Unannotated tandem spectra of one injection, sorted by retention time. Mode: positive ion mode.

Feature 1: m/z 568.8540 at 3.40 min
mz,intensity
87.0478,7
89.0596,22
125.0969,8
133.0867,46
137.0588,7
144.0769,15
153.0849,6
166.0888,8
177.1109,32
184.0723,100
188.1017,19
199.1259,26
210.1163,20
219.1233,10
221.1397,14
232.1284,8
243.1519,11
244.1574,6
254.1422,10
265.1613,10
276.1541,8
311.1394,6
331.1733,7
354.2287,6
549.3075,6
565.2274,7
566.3394,6
567.3008,53

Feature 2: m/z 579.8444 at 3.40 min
mz,intensity
89.0571,68
133.0834,100
144.0767,38
149.0579,17
153.0538,29
177.1110,36
184.0718,29
205.0916,17
209.0797,34
210.1076,21
221.1399,46
235.0832,18
241.1354,19
276.1566,24
298.1643,23
309.1984,21
339.1200,35
370.1486,17
429.0777,26
535.1853,18
568.8503,21
569.3536,45
571.3326,70
571.8323,82
577.3320,21
577.3600,21
578.2855,28
579.8440,91

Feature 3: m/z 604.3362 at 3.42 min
mz,intensity
89.0584,10
133.0843,9
144.0768,6
166.0882,7
175.1309,3
177.1130,5
178.1254,3
227.1649,4
254.1403,5
276.1595,4
298.1731,5
320.1779,3
320.6997,3
357.1367,3
359.1183,4
373.1078,3
394.6926,3
404.1476,3
435.2215,3
524.0727,3
593.3522,16
593.8525,9
594.3442,5
601.3179,9
601.8265,21
601.8676,14
602.3596,12
604.3360,100

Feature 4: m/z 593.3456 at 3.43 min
mz,intensity
82.0660,7
87.0419,14
89.0575,40
107.0498,11
131.0463,14
133.0852,100
137.0612,7
144.0747,24
166.0941,17
173.0583,8
177.1121,54
188.1038,32
189.1233,7
199.1235,16
210.1182,27
221.1348,7
222.1456,8
232.1291,34
243.1472,12
249.1407,9
265.1637,23
283.1648,8
307.1719,10
397.2368,7
589.8067,24
590.3125,22
591.3129,11
593.3419,14

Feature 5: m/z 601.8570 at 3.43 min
mz,intensity
89.0575,69
109.1006,14
124.0833,15
133.0841,67
177.1150,27
199.1297,20
207.1341,14
210.0920,24
232.1291,18
243.1362,16
254.1337,16
265.1646,23
294.1868,17
339.1207,17
359.1510,20
384.2437,18
387.1350,17
404.1564,21
408.8688,17
582.8475,18
586.5529,15
590.8653,40
591.3728,29
593.3498,36
593.8452,77
599.3730,20
600.3176,26
601.8571,100

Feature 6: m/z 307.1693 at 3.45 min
mz,intensity
93.0677,12
107.0461,23
125.0981,9
131.0497,100
133.0646,25
145.1205,7
147.0826,17
149.1325,16
157.0655,12
158.0751,9
159.0777,11
165.0936,10
171.0787,12
173.0956,31
174.0953,13
187.1108,16
189.1299,8
197.0327,12
199.1048,10
213.1284,20
222.0794,7
238.1132,7
250.0773,8
265.0517,11
273.1448,9
286.0900,10
291.1936,9
307.1664,80

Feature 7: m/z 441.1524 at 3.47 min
mz,intensity
124.9935,8
134.1051,9
144.0546,8
147.0379,8
147.1329,9
164.0691,10
166.0563,8
167.0708,14
167.0914,8
191.0164,12
209.7593,13
223.0936,8
227.0400,10
243.1420,14
245.1601,9
249.1400,9
266.1041,9
278.1006,9
288.1020,8
303.1328,9
305.1481,8
353.1447,14
371.1088,15
401.1817,8
438.2493,14
439.1699,12
439.2195,30
441.1552,100

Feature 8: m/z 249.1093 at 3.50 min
mz,intensity
95.0842,5
99.0376,7
102.9293,4
111.0392,5
113.0139,5
126.9991,7
131.0789,4
138.9622,4
145.1070,7
151.0710,5
154.0250,6
161.9868,4
162.0874,9
166.0583,4
171.0360,8
186.0714,6
190.0955,6
195.0268,5
199.0328,6
207.0811,5
211.9979,5
218.1040,7
223.0000,5
236.1045,10
239.1291,4
247.0116,5
247.0771,5
249.1067,100

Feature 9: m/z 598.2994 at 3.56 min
mz,intensity
125.0021,3
155.1072,5
178.0697,3
184.0736,100
185.0750,4
187.0731,4
224.1550,3
227.1032,3
260.1475,3
319.1902,4
323.1896,4
345.1377,3
347.1958,3
408.1064,3
425.2236,3
435.1348,3
443.0786,4
457.0884,3
458.1915,3
518.0288,3
539.2259,4
559.4215,3
593.1047,3
595.3492,22
596.2317,5
596.2781,4
596.3542,13
598.2999,85

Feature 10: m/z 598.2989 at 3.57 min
mz,intensity
145.0494,4
161.0557,4
175.0901,4
177.0887,6
179.0850,4
184.0729,100
185.0788,20
186.0755,8
242.1659,5
245.0801,4
264.0747,8
283.0863,4
299.1072,21
323.1239,5
324.1729,6
382.2315,5
400.1241,5
454.2638,4
471.2732,4
479.2491,4
494.9814,5
562.1442,5
578.2043,4
595.2115,4
595.3558,26
596.2551,4
596.3522,7
598.2982,85

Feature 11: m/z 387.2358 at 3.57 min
mz,intensity
127.1095,4
137.0567,3
139.0731,4
143.0922,3
163.1097,7
163.1523,3
179.0003,3
183.0584,3
184.0755,3
193.1045,3
230.1920,3
231.1052,3
233.0404,3
243.1168,3
253.1469,3
295.1698,3
311.1732,3
314.0550,3
323.0071,3
325.1386,3
334.2055,3
349.2118,3
351.2236,4
354.2000,3
370.2249,4
385.1862,6
385.2182,3
387.2365,100

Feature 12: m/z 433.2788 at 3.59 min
mz,intensity
106.0354,2
125.0435,2
125.0961,3
127.0007,2
137.0695,2
138.0346,2
140.0403,2
156.0647,2
167.1487,2
181.0499,4
189.1698,3
227.1070,2
229.1381,2
233.1528,2
249.1483,2
283.1026,2
335.0591,2
356.1076,2
380.1439,2
383.2042,2
389.1425,2
405.0245,2
413.2298,4
415.1452,4
415.2411,3
431.2326,2
431.2654,3
433.2761,100

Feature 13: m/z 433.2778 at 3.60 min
mz,intensity
107.0844,1
161.0935,2
227.1407,1
229.1181,2
249.0851,2
257.0786,2
262.1282,2
279.1505,1
284.1491,2
287.1512,2
299.1013,2
301.0814,1
313.2291,1
317.1889,1
333.1000,2
353.6589,1
367.0625,1
396.2354,1
399.2523,2
411.1147,1
413.2012,2
417.1877,2
417.2519,2
431.1275,2
431.1678,2
431.2124,5
431.2560,6
433.2770,100

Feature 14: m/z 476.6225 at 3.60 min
mz,intensity
89.0559,21
102.0679,29
111.0788,8
123.0423,10
124.0791,21
131.0735,10
133.0849,100
142.1000,8
146.0944,25
152.0554,8
155.0964,22
166.0912,19
177.1110,45
187.0578,9
197.0297,14
199.1284,16
201.1616,8
204.0650,8
209.0857,8
227.0609,8
235.0675,8
243.0041,12
251.1526,8
317.0628,9
369.0831,8
421.2741,10
443.2610,11
461.3027,9

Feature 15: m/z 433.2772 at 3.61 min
mz,intensity
81.0605,1
83.0918,1
125.0937,2
133.0865,2
151.1181,1
153.0900,1
162.0640,1
165.1245,2
167.0690,2
173.0947,1
175.0757,2
177.1262,1
189.1448,1
195.0660,1
227.1382,1
251.0979,1
255.1250,1
263.0807,1
286.1548,2
317.0774,1
353.1603,1
377.1996,1
381.1738,1
390.1236,1
431.1394,2
431.2166,3
431.2521,4
433.2769,100

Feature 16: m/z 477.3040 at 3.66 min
mz,intensity
83.0869,3
85.0313,3
89.0576,3
111.0767,3
113.1012,2
138.0433,3
163.1159,2
173.1234,3
179.0740,4
183.0974,2
197.1018,2
199.0875,4
199.9920,2
211.0783,2
214.0639,3
228.1125,2
249.0842,2
266.0863,2
310.0653,2
326.0631,2
337.1075,2
384.1254,3
449.1302,3
463.3221,2
474.3230,2
475.2293,5
475.2664,4
477.3035,100

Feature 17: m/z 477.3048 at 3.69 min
mz,intensity
102.1276,4
111.0524,4
167.1089,5
177.0955,4
186.0775,4
189.1404,4
233.0578,6
235.0941,5
245.1480,4
249.1415,5
250.1459,7
251.1152,4
251.1602,45
252.1647,10
260.9912,5
262.0744,4
287.2046,4
368.1305,5
376.1880,5
383.1224,5
401.9818,4
431.1118,5
431.1609,4
459.2779,6
469.1851,4
475.2325,14
475.2617,12
477.3034,100

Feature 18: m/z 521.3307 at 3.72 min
mz,intensity
80.0530,3
99.0519,3
105.0663,3
121.0659,3
144.1105,3
181.0501,4
199.0449,3
241.1496,5
251.1601,6
253.1465,3
255.1758,3
267.1530,3
280.2315,3
307.1924,4
319.0914,3
362.1214,3
429.2881,3
456.1009,3
462.2615,3
463.3055,4
483.2724,4
484.2813,3
487.1899,4
504.3087,3
506.2829,4
518.2939,4
519.2886,18
521.3312,100

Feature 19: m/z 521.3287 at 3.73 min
mz,intensity
133.0313,2
133.0847,3
135.0992,3
151.1233,3
181.0548,3
188.0878,2
190.0489,2
203.1069,3
221.0791,3
225.1613,3
265.1392,5
272.1258,2
277.1753,4
287.1271,2
291.2051,2
295.2320,2
302.1391,3
328.2495,3
351.1806,4
365.1695,3
373.0791,3
389.1860,2
461.1544,2
475.2233,4
477.5707,3
487.2230,3
519.2941,21
521.3293,100

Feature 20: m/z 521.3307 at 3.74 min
mz,intensity
137.0612,5
143.1060,5
144.9614,2
147.0750,3
147.1116,3
177.1136,4
233.1499,3
233.1946,3
235.0873,3
248.9824,2
251.1624,3
273.1310,2
279.1275,4
291.1610,8
327.1707,3
330.1824,2
333.1668,3
344.2228,3
348.2137,3
357.0952,2
421.2051,2
445.2287,4
475.1570,3
518.2885,4
518.3213,3
519.2868,20
519.3273,12
521.3281,100

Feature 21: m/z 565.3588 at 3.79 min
mz,intensity
125.0577,3
143.1079,3
149.0551,3
151.1116,3
207.1029,3
221.0519,3
267.1745,3
280.1982,3
283.1597,3
285.0718,3
298.9800,3
309.1690,3
321.1430,4
323.0975,3
333.1743,3
335.1821,8
343.1185,3
349.1961,3
351.1895,3
363.1688,4
365.1860,3
397.2230,3
409.1896,3
429.1848,3
488.2715,3
547.6427,3
563.3533,14
565.3597,100

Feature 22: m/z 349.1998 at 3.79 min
mz,intensity
85.0653,7
124.0211,6
143.0817,5
151.1133,6
154.0847,6
162.0462,6
163.1131,5
175.0706,16
185.1031,5
190.0907,13
191.0076,5
196.1018,8
215.1146,6
223.0800,6
225.1021,5
233.0473,6
233.1539,8
240.1459,7
251.1101,6
251.1356,13
291.1474,8
295.1304,6
306.3105,6
331.1881,13
333.2091,8
347.1465,9
347.1839,23
349.1956,100

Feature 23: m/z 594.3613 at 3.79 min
mz,intensity
102.0679,27
107.0716,24
133.0887,69
141.0903,27
146.0942,23
167.0730,26
178.1163,27
191.0694,32
208.0925,25
221.1391,23
223.0919,23
255.1272,24
267.1613,39
268.0768,23
309.1755,30
329.0851,27
353.0932,26
365.1273,42
386.1827,24
409.2216,23
430.1707,24
445.7907,24
453.2133,23
559.3723,29
591.3149,100
591.3501,62
592.3325,37
592.3806,27

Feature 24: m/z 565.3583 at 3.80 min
mz,intensity
108.0433,8
141.0682,9
163.0790,7
181.0881,6
193.0552,8
204.9786,7
226.0704,8
241.0879,7
253.1531,7
254.1436,6
278.1049,10
292.7241,6
309.2050,7
323.0890,15
337.1010,9
342.1227,14
362.2390,6
365.2214,7
437.1851,9
466.0213,7
499.6687,9
547.2851,11
558.0106,9
560.7706,7
562.3397,11
563.2826,36
563.3495,38
565.3516,100

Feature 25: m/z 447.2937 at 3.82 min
mz,intensity
109.0636,9
123.1173,7
131.0847,9
134.0660,8
135.0827,10
163.1078,10
167.1087,8
177.0871,7
180.1029,7
185.1154,8
196.1107,7
210.0793,8
250.0874,7
252.9801,8
263.1327,9
266.1099,9
284.0663,7
288.0587,7
305.1695,10
333.1678,14
341.1733,8
343.2059,12
375.2537,9
393.2309,9
393.2595,9
404.1977,7
445.2525,21
447.2955,100

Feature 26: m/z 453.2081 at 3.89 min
mz,intensity
143.0915,4
151.1100,4
183.1024,4
209.0825,6
234.1835,4
251.1269,4
267.1588,7
277.1031,4
293.1451,4
304.0671,4
307.2200,4
309.1703,5
335.1832,28
336.1883,6
357.1977,6
375.1502,5
393.2274,4
397.1686,6
397.2354,4
415.2065,4
415.2365,4
416.2063,4
433.2605,6
450.2493,13
450.2992,4
451.1856,6
451.2657,100
453.2097,67

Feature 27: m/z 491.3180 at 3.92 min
mz,intensity
93.0679,2
133.0892,2
147.0368,2
162.0698,2
164.1033,2
183.0775,2
184.0763,2
267.1561,2
281.1431,2
283.1644,2
294.1115,2
299.1426,2
311.0897,3
335.2257,2
348.2272,2
351.1865,2
363.2191,3
370.2212,2
373.1451,2
389.1896,2
390.2046,2
425.2156,2
435.2762,2
471.2461,2
475.2422,2
485.1981,2
489.2429,8
491.3177,100

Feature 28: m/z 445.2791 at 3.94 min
mz,intensity
86.0974,6
109.0995,10
111.0792,5
123.0783,4
125.0638,5
133.0585,6
135.0812,7
157.0870,5
177.0910,6
191.1436,5
217.0954,6
220.1485,6
227.1267,7
227.1799,5
228.1701,5
233.1583,6
238.8914,5
267.1234,4
288.1791,5
307.1348,5
332.1859,5
411.2765,5
425.1222,5
425.3145,9
442.2035,5
443.2106,6
443.2445,12
445.2774,100

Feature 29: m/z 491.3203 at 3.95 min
mz,intensity
121.0778,2
144.0774,2
151.0764,2
159.1006,2
165.0909,3
167.0014,2
169.1175,2
177.1186,2
207.1354,3
215.1294,2
221.0647,2
221.1463,3
257.1292,2
281.0699,2
281.1292,2
284.7054,2
307.1627,2
327.1550,2
333.1759,2
431.2388,2
436.2832,2
455.3017,2
471.2704,2
473.1797,2
488.2589,2
489.2354,5
489.2819,5
491.3186,100

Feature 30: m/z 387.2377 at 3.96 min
mz,intensity
79.0509,9
81.0708,6
125.1075,6
134.1050,7
152.1152,6
162.1038,6
171.0942,10
173.1217,7
189.0989,7
192.0908,6
216.1234,6
221.1571,6
227.1165,11
245.1359,13
256.0977,6
273.1792,6
277.1808,9
286.1296,6
287.1833,7
287.2116,6
292.1984,6
340.1706,7
351.2150,6
368.1290,6
371.2055,8
385.1503,9
385.1819,8
387.2396,100

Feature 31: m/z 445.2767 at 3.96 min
mz,intensity
125.0649,2
125.0969,3
127.1161,2
131.0834,2
132.0111,2
144.1019,2
147.1261,2
157.0231,2
165.0992,3
193.1229,3
198.1162,3
280.1669,2
303.1948,2
339.6524,2
358.1394,2
363.0913,2
385.1521,3
393.2643,2
397.1310,2
402.1695,3
407.0940,2
409.2418,3
425.3268,2
427.2262,3
438.0876,2
443.2006,12
443.2853,5
445.2756,100

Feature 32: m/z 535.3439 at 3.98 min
mz,intensity
97.0283,2
111.0416,2
125.0972,2
179.1069,2
181.1186,2
221.0747,3
232.1507,2
251.0579,2
251.1302,2
258.0249,2
267.1498,2
283.0688,2
290.1479,3
337.1939,2
338.0843,2
353.1546,2
381.2267,2
410.1968,3
413.0997,2
421.2519,2
450.6702,2
457.0583,2
466.2328,2
503.3221,2
533.2793,14
533.3030,13
533.6187,2
535.3426,100

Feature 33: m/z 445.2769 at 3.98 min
mz,intensity
117.0894,2
133.0997,3
143.1079,6
162.0707,2
166.0882,3
174.0394,3
175.1116,3
213.0705,3
221.0726,3
227.1259,6
238.0895,3
245.0711,3
263.0797,3
281.1390,3
301.1136,3
345.2766,3
349.1932,3
352.1393,4
389.1908,4
398.0392,4
425.2149,4
427.3087,3
428.2325,3
431.2630,3
443.1990,3
443.2303,3
443.2640,4
445.2781,100

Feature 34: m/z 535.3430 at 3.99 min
mz,intensity
83.0891,3
131.0857,3
144.0772,2
165.0948,2
176.1214,2
177.1088,3
185.0770,2
196.0432,2
220.1633,2
239.1561,3
246.1309,2
333.2090,2
339.2040,2
345.1131,2
359.2102,2
384.1114,2
393.2764,2
415.1333,2
421.2178,2
434.1410,2
444.2007,2
475.2239,3
477.2867,2
490.1508,3
498.2753,2
532.2827,3
533.3099,18
535.3442,100

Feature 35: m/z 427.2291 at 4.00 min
mz,intensity
117.0922,7
132.0871,4
133.0868,5
149.1504,4
165.1363,6
171.0465,5
186.0546,5
209.1502,5
221.1148,6
223.1557,5
225.1068,5
227.1503,6
237.0942,4
261.1537,5
262.1180,4
285.9651,6
295.1823,7
298.1099,7
299.1173,5
371.2244,7
385.1704,7
393.2370,6
407.1324,5
407.2781,5
410.2808,6
425.2263,13
425.2510,15
427.2330,100

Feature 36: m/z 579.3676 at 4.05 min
mz,intensity
129.0903,3
153.0479,3
169.0729,3
209.1477,2
229.1648,2
287.0999,2
315.2463,3
317.1873,3
323.0744,3
326.6728,2
343.0196,3
377.1755,3
379.2003,2
381.0773,3
461.2479,3
501.5972,3
518.3156,2
521.3090,4
523.3196,4
523.7262,4
543.3616,3
546.4276,3
558.3223,4
559.2734,3
576.3249,8
577.3319,38
577.8589,3
579.3638,100

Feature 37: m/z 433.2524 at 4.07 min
mz,intensity
125.0940,7
129.0536,12
147.1160,7
160.0844,8
165.0943,13
188.1125,7
195.0992,12
212.0715,10
225.1175,9
229.1658,7
231.1351,8
233.0488,7
233.0753,8
243.1231,7
261.1263,9
266.1281,8
290.2080,8
297.0750,8
333.1700,9
343.1510,9
365.2811,7
377.2234,11
389.1349,8
392.8952,8
417.2100,8
417.2770,8
431.2444,40
433.2529,100

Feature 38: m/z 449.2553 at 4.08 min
mz,intensity
99.0407,6
119.0884,9
133.0449,5
149.0960,5
165.9155,7
200.9797,5
215.0537,6
235.1469,7
274.1080,7
282.1619,6
289.1189,7
291.1581,7
338.1295,5
347.1818,7
348.4270,5
372.2025,6
376.7605,5
387.0311,5
391.2036,5
393.2321,9
429.2612,7
429.3273,5
430.2619,6
433.2507,6
446.2809,6
447.2377,32
447.2833,20
449.2520,100

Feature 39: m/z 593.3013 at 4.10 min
mz,intensity
156.9862,21
167.0648,19
183.0681,19
273.1520,30
277.1741,22
279.1623,18
319.1870,19
325.0883,18
333.1468,19
352.2089,18
363.2141,19
367.2313,17
371.1874,18
377.1514,22
380.2288,28
392.0775,20
397.1292,18
407.1607,18
438.2222,24
450.0785,23
477.2511,33
485.1386,19
502.3082,20
536.2006,18
590.3062,43
590.3858,20
591.2759,33
591.3442,100

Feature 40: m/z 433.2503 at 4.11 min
mz,intensity
93.0765,4
97.1047,6
98.1009,4
125.0957,40
143.1112,4
149.1411,4
167.0791,5
171.0998,25
183.0977,4
189.0852,4
189.1126,20
200.0714,6
227.1279,58
228.1341,10
245.1384,100
246.1436,17
267.1227,5
377.2380,7
389.1360,7
397.2214,23
398.2195,6
399.2231,7
415.2348,57
416.2416,7
417.2567,7
418.2354,5
431.2128,12
433.2540,77

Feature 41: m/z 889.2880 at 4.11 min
mz,intensity
197.1344,8
201.0569,11
201.1151,8
208.0704,8
209.1216,8
262.0394,11
267.1243,9
299.0517,8
417.0925,10
423.1782,8
436.2596,10
440.1422,10
440.1783,9
451.2631,10
455.2245,100
456.2273,28
471.1996,8
486.1466,8
497.0313,9
501.2019,9
579.3461,10
582.2051,8
642.4711,8
664.2104,19
767.7672,10
768.4088,8
870.4992,8
889.2843,36

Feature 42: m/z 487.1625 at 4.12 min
mz,intensity
125.0937,22
160.1192,11
186.9836,15
207.1348,12
225.0178,22
227.1275,54
243.0306,45
244.0304,16
245.1347,55
259.0472,16
261.0422,69
276.2176,11
291.1577,15
300.0647,13
317.0681,35
319.0545,13
321.0643,13
405.2343,19
413.1219,13
433.2686,13
449.2354,12
469.1509,53
470.1631,11
484.2819,22
485.1607,32
485.2617,16
485.3262,11
487.1602,100

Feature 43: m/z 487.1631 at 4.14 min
mz,intensity
139.1096,17
141.0911,11
159.0790,12
165.0931,16
195.1383,14
209.1170,11
217.1198,13
225.0220,15
243.0307,13
245.1310,12
246.1440,12
246.9543,12
261.0424,86
270.1916,14
278.0587,13
279.0503,20
289.1185,12
306.1137,12
317.0711,30
335.1885,11
349.1697,12
365.2007,12
471.2267,13
471.2526,15
484.1530,12
485.1454,16
485.2446,12
487.1613,100

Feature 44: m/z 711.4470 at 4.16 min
mz,intensity
133.0780,8
167.0295,7
183.0994,8
184.0739,12
185.0746,7
209.0067,7
247.1568,7
259.0814,8
313.1742,10
345.1843,8
351.2083,11
359.0268,7
387.2108,7
393.2347,9
426.2646,8
441.1317,8
447.1534,9
474.1332,7
523.6422,8
550.1904,9
551.1264,7
556.0562,7
622.9108,7
636.3951,7
708.3546,11
709.2812,10
709.3344,12
711.4524,100

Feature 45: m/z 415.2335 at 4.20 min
mz,intensity
83.0826,10
93.0713,11
97.1013,10
107.0820,10
108.0850,10
125.0946,48
143.0831,15
149.1348,13
153.0501,13
162.0972,10
179.0283,11
181.0473,10
189.1108,9
210.8828,12
211.1120,14
227.1302,29
227.1519,17
283.0932,14
285.1037,10
320.0867,10
360.2213,15
368.1028,13
381.2217,19
399.2318,17
412.8823,12
413.1779,11
413.2041,11
415.2342,100

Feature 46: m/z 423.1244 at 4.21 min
mz,intensity
83.0090,14
108.0436,16
123.0427,20
139.1098,70
157.1188,16
162.1340,14
177.1225,16
178.0975,14
191.9619,18
222.1009,17
234.0932,16
235.1407,20
259.1638,15
275.0808,22
283.0641,17
284.9450,16
285.0265,100
287.0146,25
299.1132,21
309.2061,15
370.2498,14
375.1877,17
402.0828,15
407.1232,18
420.2560,16
421.2198,24
421.2576,37
423.1261,97

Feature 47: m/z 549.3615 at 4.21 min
mz,intensity
84.0515,3
104.1120,3
121.0873,5
123.0460,4
140.0411,4
149.1129,4
179.9808,4
193.0917,4
196.9571,3
223.1271,4
251.1264,5
279.0304,4
292.1218,4
325.1831,3
335.1802,7
340.1001,4
375.1230,3
375.2149,6
389.1993,4
433.2495,5
435.2549,4
493.1136,3
515.1548,4
531.3373,4
533.3098,4
547.2844,23
547.3676,15
549.3594,100

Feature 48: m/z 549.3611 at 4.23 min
mz,intensity
95.0808,2
155.0306,2
175.1072,2
219.1031,2
236.0955,2
241.0658,2
291.1887,2
312.1435,2
323.1190,2
335.1606,2
348.1933,2
352.1288,2
353.1757,2
368.2036,2
386.1923,2
391.2425,2
441.8571,2
487.2844,2
489.2868,2
492.3232,2
493.2977,2
515.3313,2
531.2668,2
543.5112,2
546.3509,5
547.2968,13
547.3510,8
549.3608,100

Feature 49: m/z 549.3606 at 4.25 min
mz,intensity
83.0497,1
83.0843,1
184.0735,2
224.0959,1
233.1243,1
249.1070,1
249.1483,1
251.1267,2
266.1457,2
291.1598,1
327.1390,1
333.7263,1
335.1973,2
349.1970,2
358.1900,1
386.1884,1
409.2252,1
449.2537,1
454.3017,1
489.2418,1
513.2742,1
515.2543,1
533.3087,2
535.3131,1
547.0837,2
547.2480,4
547.2941,5
549.3618,100

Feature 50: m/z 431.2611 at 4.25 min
mz,intensity
85.0640,1
139.0588,1
146.1049,2
155.1083,2
167.0369,2
176.1405,1
193.1163,2
215.1447,2
227.1258,2
237.2248,1
239.1236,1
241.0111,2
247.0891,2
248.1752,1
269.1353,2
288.1516,2
301.0793,2
310.2312,2
315.1260,2
317.1811,2
326.1186,2
329.1502,1
371.2460,2
397.2225,3
411.2315,1
429.2118,2
429.2547,3
431.2612,100

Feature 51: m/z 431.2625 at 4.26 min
mz,intensity
139.0669,2
180.8566,1
193.1252,2
209.1481,1
213.0291,2
227.1305,2
239.1762,2
241.1440,2
243.1618,1
252.1694,2
295.9780,1
299.1480,2
316.1327,1
331.1872,1
339.1492,2
339.1810,2
371.2362,2
378.2663,2
386.8151,1
395.2762,5
396.2844,2
396.7178,2
397.2321,2
397.2628,3
424.2570,2
429.2267,4
429.6830,2
431.2613,100
